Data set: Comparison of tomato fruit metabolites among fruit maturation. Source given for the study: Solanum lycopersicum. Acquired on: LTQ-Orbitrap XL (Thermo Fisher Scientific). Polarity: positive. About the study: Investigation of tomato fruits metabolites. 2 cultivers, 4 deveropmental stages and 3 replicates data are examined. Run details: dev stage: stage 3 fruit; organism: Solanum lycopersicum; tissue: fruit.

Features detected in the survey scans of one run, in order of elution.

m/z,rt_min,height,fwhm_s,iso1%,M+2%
435.128,22.28,1.8e5,13,27,-
241.071,22.28,5.0e4,9,-,-
487.166,22.28,4.1e4,13,-,-
163.060,22.31,1.4e5,20,-,-
1066.543,22.31,8.3e4,11,66,-
452.749,22.31,6.3e4,7,-,-
115.039,22.31,4.8e4,15,-,-
259.081,22.34,4.3e4,15,-,-
781.329,22.37,1.4e5,17,51,-
670.416,22.37,7.3e4,11,-,-
483.222,22.40,5.7e4,11,-,-
650.390,22.43,1.0e5,11,47,-
165.091,22.43,3.8e4,18,-,-
327.100,22.49,6.8e4,30,-,-
689.365,22.49,5.7e4,9,-,-
723.334,22.49,3.7e4,11,31,-
578.120,22.49,3.6e4,22,-,-
466.228,22.52,5.0e4,13,-,-
436.342,22.52,3.9e4,66,-,-
652.405,22.62,8.5e4,15,34,-
235.175,22.65,4.0e4,8,-,-
274.201,22.65,3.5e4,39,-,-
552.280,22.68,4.4e4,9,-,-
327.109,22.68,3.9e4,15,-,-
513.139,22.74,3.6e4,17,-,-
578.221,22.77,3.6e4,13,-,-
289.071,22.81,1.1e5,13,18,-
577.972,22.93,4.5e4,18,104,-
951.480,22.96,7.9e4,9,44,-
693.277,22.96,3.5e4,7,-,-
810.415,22.98,1.8e5,8,43,-
577.309,22.98,1.6e5,9,64,-
103.095,22.98,1.1e5,2332,-,-
241.071,22.98,8.3e4,10,-,-
123.173,22.98,5.6e4,9,-,-
326.706,22.98,5.4e4,10,-,-
554.780,22.98,4.3e4,11,-,-
376.233,22.98,4.1e4,12,-,-
578.240,22.98,3.8e4,16,-,-
274.165,22.98,3.6e4,13,-,-
576.302,22.98,3.4e4,9,-,-
145.050,23.01,3.1e5,93,9,-
163.060,23.01,2.2e5,11,-,-
814.459,23.01,8.1e4,11,59,-
473.754,23.01,7.2e4,10,66,-
115.039,23.01,7.0e4,14,-,-
578.103,23.01,5.8e4,21,-,-
578.143,23.01,5.3e4,16,-,-
565.772,23.01,5.2e4,9,-,-
578.072,23.01,4.8e4,15,-,-
946.501,23.01,4.7e4,11,-,-
818.412,23.01,3.8e4,23,89,-
619.208,23.01,3.7e4,13,-,-
108.044,23.01,3.5e4,53,-,-
695.292,23.01,3.5e4,16,-,-
392.728,23.01,3.4e4,7,-,-
577.996,23.01,3.4e4,20,-,-
259.081,23.03,1.2e5,11,-,-
407.733,23.03,6.9e4,7,-,-
487.166,23.03,5.5e4,10,-,-
947.504,23.03,4.7e4,7,-,-
199.306,23.03,4.1e4,15,-,-
190.059,23.03,4.0e4,21,-,-
190.075,23.03,3.9e4,23,-,-
190.081,23.03,3.8e4,19,-,-
190.078,23.03,3.7e4,21,-,-
190.066,23.05,3.9e4,21,-,-
190.073,23.05,3.7e4,23,-,-
578.110,23.05,3.6e4,12,-,-
199.310,23.07,7.5e4,28,-,-
327.103,23.07,7.3e4,16,-,-
359.126,23.07,5.8e4,14,-,-
577.887,23.07,5.0e4,11,-,-
578.042,23.07,4.0e4,17,-,-
190.042,23.07,3.9e4,19,-,-
190.037,23.07,3.8e4,21,-,-
577.934,23.07,3.8e4,13,102,-
501.139,23.07,3.7e4,10,-,-
647.271,23.07,3.4e4,13,-,-
190.034,23.07,3.4e4,21,-,-
733.217,23.10,5.6e4,10,-,-
701.279,23.10,5.0e4,14,54,-
578.014,23.10,4.9e4,7,-,-
724.355,23.10,3.9e4,14,-,-
577.857,23.10,3.9e4,14,-,-
717.244,23.10,3.8e4,10,-,-
723.262,23.10,3.7e4,8,-,-
367.112,23.12,5.2e4,13,-,-
578.033,23.14,4.6e4,22,-,-
578.203,23.14,4.4e4,27,-,-
634.395,23.17,5.6e4,9,-,-
821.288,23.17,4.1e4,10,59,-
195.088,23.20,2.8e5,19,-,-
578.130,23.20,4.2e4,31,-,-
314.139,23.22,1.7e5,14,-,-
693.277,23.22,1.1e5,12,34,-
199.314,23.22,4.8e4,14,-,-
659.271,23.29,9.4e4,12,42,-
327.060,23.29,4.1e4,11,-,-
578.279,23.32,5.0e4,16,-,-
526.293,23.35,1.1e5,11,62,-
416.352,23.35,8.8e4,11,44,-
1034.553,23.35,7.9e4,7,62,-
327.088,23.35,4.2e4,22,-,-
235.186,23.41,3.4e4,26,-,-
501.139,23.47,6.2e4,11,-,-
483.128,23.47,5.6e4,13,38,-
923.282,23.50,1.2e5,11,53,12
235.175,23.50,3.5e4,34,-,-
327.076,23.56,4.7e4,11,-,-
578.020,23.60,4.6e4,13,-,-
295.102,23.63,2.6e5,11,-,-
474.358,23.63,1.8e5,11,23,-
325.113,23.63,1.2e5,11,18,-
457.155,23.63,9.7e4,13,20,-
555.296,23.66,1.9e5,11,53,-
578.177,23.66,3.7e4,11,-,-
199.311,23.69,6.7e4,28,-,-
143.034,23.69,6.0e4,161,-,-
624.265,23.69,3.7e4,9,-,-
578.246,23.72,3.4e4,23,-,-
638.281,23.75,1.3e5,11,38,-
183.102,23.75,7.4e4,274,-,-
199.312,23.75,6.8e4,13,-,-
1046.553,23.75,6.0e4,13,54,-
590.405,23.75,5.7e4,11,-,-
466.265,23.75,5.3e4,13,-,-
578.163,23.75,4.3e4,23,-,-
578.115,23.75,3.4e4,9,-,-
342.134,23.82,1.1e5,11,19,-
578.349,23.82,4.6e4,19,-,-
195.088,23.85,2.9e5,30,-,-
199.308,23.85,7.2e4,19,-,-
388.175,23.88,1.6e5,13,16,-
304.158,23.88,6.3e4,15,-,-
237.187,23.91,5.0e4,166,-,-
334.222,23.91,4.9e4,123,-,-
195.123,23.91,4.1e4,141,-,-
605.293,23.97,1.7e5,13,26,-
251.128,24.04,3.8e4,15,-,-
108.044,24.04,3.5e4,38,-,-
195.088,24.07,2.8e5,21,-,-
578.265,24.07,3.8e4,34,-,-
235.175,24.07,3.6e4,30,-,-
466.265,24.13,6.8e4,15,-,-
199.308,24.13,6.7e4,39,-,-
235.176,24.13,4.2e4,17,-,-
578.126,24.13,3.5e4,21,-,-
235.184,24.16,5.3e4,21,-,-
578.281,24.19,3.7e4,9,-,-
199.311,24.26,6.7e4,9,-,-
578.223,24.26,3.8e4,24,-,-
237.187,24.29,5.4e4,63,-,-
592.384,24.32,4.9e4,36,42,-
578.113,24.32,3.6e4,7,-,-
709.308,24.35,3.6e4,8,-,-
331.205,24.41,9.4e4,11,-,-
199.310,24.41,7.8e4,9,-,-
578.006,24.41,4.0e4,9,-,-
327.074,24.44,5.7e4,9,-,-
577.994,24.44,3.6e4,28,-,-
577.923,24.44,3.4e4,43,-,-
677.282,24.47,5.6e4,11,-,-
327.067,24.50,5.6e4,20,-,-
578.075,24.50,4.1e4,34,-,-
195.088,24.57,3.0e5,45,-,-
327.061,24.57,5.2e4,17,-,-
577.911,24.60,3.6e4,26,-,-
302.196,24.63,4.1e4,24,-,-
638.281,24.75,5.9e4,11,-,-
327.073,24.75,5.6e4,15,-,-
352.233,24.75,4.0e4,22,-,-
199.304,24.78,7.1e4,24,-,-
577.795,24.78,3.5e4,9,-,-
634.395,24.85,3.0e5,11,37,-
588.265,24.85,1.3e5,13,30,-
1090.543,24.85,1.2e5,11,54,12
554.288,24.85,7.2e4,7,-,-
199.302,24.85,5.8e4,19,-,-
472.342,24.85,5.3e4,9,-,-
295.102,24.88,2.2e5,13,-,-
906.506,24.88,3.7e4,11,-,-
457.155,24.91,8.9e4,13,20,-
327.078,24.91,6.2e4,15,-,-
316.212,24.91,3.4e4,105,-,-
652.405,24.94,1.9e5,9,49,-
490.353,24.94,1.0e5,13,24,-
563.294,24.94,6.2e4,9,64,-
195.088,25.07,2.8e5,16,-,-
205.143,25.07,6.1e4,23,-,-
578.198,25.07,3.6e4,18,-,-
257.081,25.13,7.6e4,13,-,-
578.374,25.16,3.7e4,17,-,-
428.191,25.19,5.2e4,11,-,-
393.154,25.19,3.5e4,10,-,-
327.061,25.22,7.3e4,10,-,-
578.007,25.22,4.6e4,10,-,-
577.885,25.22,3.9e4,16,71,-
525.286,25.24,2.8e5,12,63,-
414.337,25.24,1.8e5,12,35,-
539.301,25.24,1.1e5,10,51,-
577.967,25.24,5.2e4,20,-,-
257.138,25.24,4.2e4,62,-,-
327.056,25.27,5.7e4,10,-,-
748.302,25.33,6.4e4,12,43,-
577.695,25.33,4.6e4,18,-,-
607.320,25.33,4.4e4,7,-,-
130.526,25.33,3.5e4,79,-,-
381.035,25.36,1.0e5,300,-,-
311.001,25.36,9.3e4,103,-,-
126.055,25.36,8.8e4,40,-,-
199.305,25.36,8.7e4,21,-,-
110.060,25.36,6.7e4,14,-,-
607.265,25.36,6.5e4,122,33,-
577.803,25.36,4.3e4,9,-,-
577.790,25.36,4.3e4,12,-,-
177.034,25.36,3.6e4,145,-,-
810.917,25.39,1.8e5,25,13,-
577.842,25.39,3.5e4,20,-,-
371.316,25.42,7.4e4,1025,-,-
528.330,25.42,6.1e4,12,-,-
327.073,25.48,6.4e4,8,-,-
930.506,25.48,4.4e4,9,69,-
569.312,25.50,1.8e5,8,42,-
115.039,25.50,9.2e4,9,-,-
798.464,25.50,6.4e4,11,48,-
399.735,25.50,6.1e4,6,-,-
465.757,25.50,6.0e4,13,-,-
619.208,25.50,5.5e4,8,-,-
121.396,25.50,4.6e4,9,-,-
557.774,25.50,4.2e4,9,50,-
818.412,25.50,4.1e4,20,70,-
724.281,25.50,3.6e4,11,-,-
577.822,25.50,3.5e4,31,-,-
163.060,25.53,2.0e5,13,8,-
259.081,25.53,1.1e5,9,-,-
241.071,25.53,6.9e4,9,-,-
199.303,25.53,6.8e4,20,-,-
235.177,25.53,4.6e4,13,-,-
384.730,25.53,3.9e4,6,-,-
327.080,25.53,3.5e4,9,-,-
487.166,25.55,8.2e4,13,-,-
1064.564,25.58,1.9e5,12,51,16
541.299,25.58,1.5e5,10,56,-
577.783,25.58,4.3e4,7,-,-
555.314,25.64,4.4e4,10,-,-
577.928,25.67,3.9e4,22,-,-
327.063,25.70,7.2e4,11,-,-
147.031,25.73,7.2e4,169,-,-
201.008,25.73,4.4e4,45,-,-
578.077,25.76,3.6e4,11,-,-
212.164,25.76,3.4e4,16,-,-
560.306,25.82,9.3e4,14,-,-
327.078,25.82,5.6e4,13,-,-
541.264,25.82,3.8e4,11,-,-
334.186,25.82,3.5e4,173,-,-
525.269,25.85,1.6e5,15,32,-
125.096,25.85,3.7e4,58,-,-
902.511,25.88,1.1e5,15,42,-
139.075,25.88,4.1e4,28,-,-
102.093,25.88,3.8e4,7,-,-
578.246,25.91,3.5e4,14,-,-
195.088,25.93,2.8e5,84,-,-
115.039,25.93,2.2e5,5,-,-
650.390,25.93,6.1e4,10,-,-
577.868,25.93,4.1e4,37,76,-
578.125,25.95,6.6e4,9,-,-
190.050,25.95,5.0e4,9,-,-
190.088,25.95,4.9e4,22,-,-
578.067,25.95,3.4e4,26,-,-
578.117,25.97,5.7e4,25,157,-
258.639,25.97,4.7e4,11,-,-
578.017,25.97,4.6e4,20,111,-
552.762,25.97,3.6e4,8,-,-
451.759,26.00,2.6e5,11,54,-
358.171,26.00,2.4e5,11,61,-
355.727,26.00,2.4e5,9,56,-
619.208,26.00,2.2e5,11,27,-
539.301,26.00,2.0e5,13,74,-
289.092,26.00,1.2e5,11,-,-
559.756,26.00,1.2e5,11,57,-
1035.056,26.00,1.2e5,7,-,-
115.174,26.00,1.2e5,8,-,-
327.063,26.00,9.6e4,11,-,-
199.306,26.00,9.2e4,19,-,-
144.601,26.00,8.1e4,11,-,-
577.879,26.00,6.9e4,9,-,-
818.413,26.00,6.2e4,18,-,-
352.846,26.00,5.9e4,12,-,-
529.759,26.00,5.7e4,8,-,-
577.923,26.00,5.3e4,15,-,-
421.134,26.00,4.7e4,12,-,-
283.154,26.00,3.8e4,137,-,-
794.021,26.00,3.5e4,8,-,-
289.706,26.02,2.2e5,11,32,-
710.447,26.02,1.5e5,9,32,-
133.050,26.02,9.8e4,12,-,-
199.303,26.02,9.3e4,16,-,-
223.060,26.02,9.2e4,11,-,-
536.758,26.02,8.8e4,13,45,-
271.081,26.02,8.3e4,12,-,-
363.496,26.02,7.8e4,12,69,-
190.051,26.02,6.3e4,16,-,-
190.065,26.02,6.2e4,21,-,-
190.057,26.02,5.9e4,24,-,-
190.043,26.02,5.8e4,16,-,-
1101.696,26.02,5.8e4,32,-,-
190.047,26.02,5.8e4,18,-,-
577.797,26.02,5.7e4,11,54,-
577.859,26.02,5.5e4,12,-,-
190.032,26.02,5.3e4,16,-,-
277.092,26.02,4.9e4,12,-,-
190.035,26.02,4.9e4,22,-,-
577.967,26.02,4.9e4,25,62,-
539.762,26.02,4.7e4,12,-,-
190.093,26.02,4.6e4,23,-,-
190.024,26.02,3.9e4,18,-,-
190.021,26.02,3.4e4,18,-,-
544.740,26.04,1.3e5,13,57,-
577.692,26.04,8.7e4,5,81,-
577.827,26.04,7.3e4,14,-,-
190.061,26.04,6.6e4,19,-,-
190.078,26.04,6.5e4,18,-,-
190.054,26.04,6.5e4,19,-,-
577.812,26.04,6.3e4,9,-,-
190.069,26.04,6.3e4,20,-,-
190.072,26.04,6.3e4,22,-,-
190.039,26.04,5.6e4,19,-,-
190.086,26.04,5.0e4,24,-,-
190.082,26.04,4.8e4,12,-,-
680.035,26.04,4.6e4,22,-,-
190.090,26.04,4.5e4,15,-,-
190.028,26.04,4.3e4,21,-,-
578.466,26.04,4.2e4,12,-,-
457.070,26.04,4.0e4,11,-,-
346.957,26.04,3.8e4,18,-,-
190.096,26.04,3.6e4,24,-,-
611.287,26.06,1.0e5,67,-,-
578.005,26.06,8.0e4,12,-,-
577.903,26.06,6.6e4,21,-,-
577.943,26.06,6.5e4,15,-,-
1068.071,26.06,5.8e4,5,-,-
190.076,26.06,5.1e4,24,-,-
472.247,26.06,5.0e4,26,-,-
199.311,26.06,4.9e4,17,-,-
578.050,26.06,4.8e4,15,-,-
190.084,26.06,4.7e4,19,-,-
190.081,26.06,4.7e4,26,-,-
416.336,26.06,4.1e4,14,-,-
198.509,26.06,4.0e4,14,-,-
811.918,26.06,3.8e4,20,-,-
794.034,26.06,3.7e4,8,-,-
217.071,26.06,3.7e4,9,-,-
625.276,26.08,6.4e4,87,-,-
818.914,26.08,6.4e4,18,-,-
903.497,26.08,5.6e4,7,-,-
577.958,26.08,4.7e4,16,-,-
578.037,26.08,4.4e4,8,-,-
195.138,26.08,3.5e4,49,-,-
577.984,26.11,4.8e4,13,-,-
198.503,26.11,4.3e4,23,-,-
578.202,26.11,4.2e4,7,-,-
1100.585,26.13,3.0e5,10,57,17
636.411,26.13,2.2e5,10,44,-
579.390,26.13,1.8e5,10,23,-
555.296,26.13,7.3e4,9,-,-
561.256,26.13,5.3e4,10,-,-
474.358,26.13,4.5e4,7,-,-
118.395,26.13,3.9e4,10,-,-
185.117,26.13,3.9e4,29,-,-
122.964,26.13,3.6e4,137,-,-
235.184,26.15,8.9e4,69,-,-
1092.559,26.15,7.7e4,12,62,-
113.964,26.15,5.0e4,140,-,-
388.175,26.18,3.7e4,9,-,-
235.175,26.20,4.9e4,16,-,-
578.063,26.23,4.2e4,14,-,-
237.148,26.23,3.7e4,93,-,-
350.217,26.26,4.0e4,85,-,-
661.155,26.32,4.2e4,13,-,-
679.166,26.35,2.5e5,11,44,10
499.123,26.35,2.3e5,11,25,-
517.134,26.35,7.8e4,11,26,-
392.264,26.44,3.5e4,72,-,-
318.227,26.47,4.2e4,51,-,-
802.449,26.47,3.8e4,9,-,-
199.180,26.50,9.3e4,662,-,-
1004.542,26.50,3.5e4,15,54,-
327.066,26.54,5.8e4,24,-,-
101.060,26.54,4.8e4,182,-,-
390.249,26.54,3.5e4,78,-,-
304.175,26.54,3.4e4,44,-,-
523.254,26.57,1.2e5,13,44,-
275.201,26.57,8.4e4,15,27,-
348.202,26.57,4.0e4,13,-,-
578.188,26.57,3.6e4,11,-,-
578.339,26.60,3.7e4,13,-,-
199.306,26.63,7.5e4,66,-,-
346.222,26.66,5.8e4,82,-,-
216.196,26.66,5.6e4,13,-,-
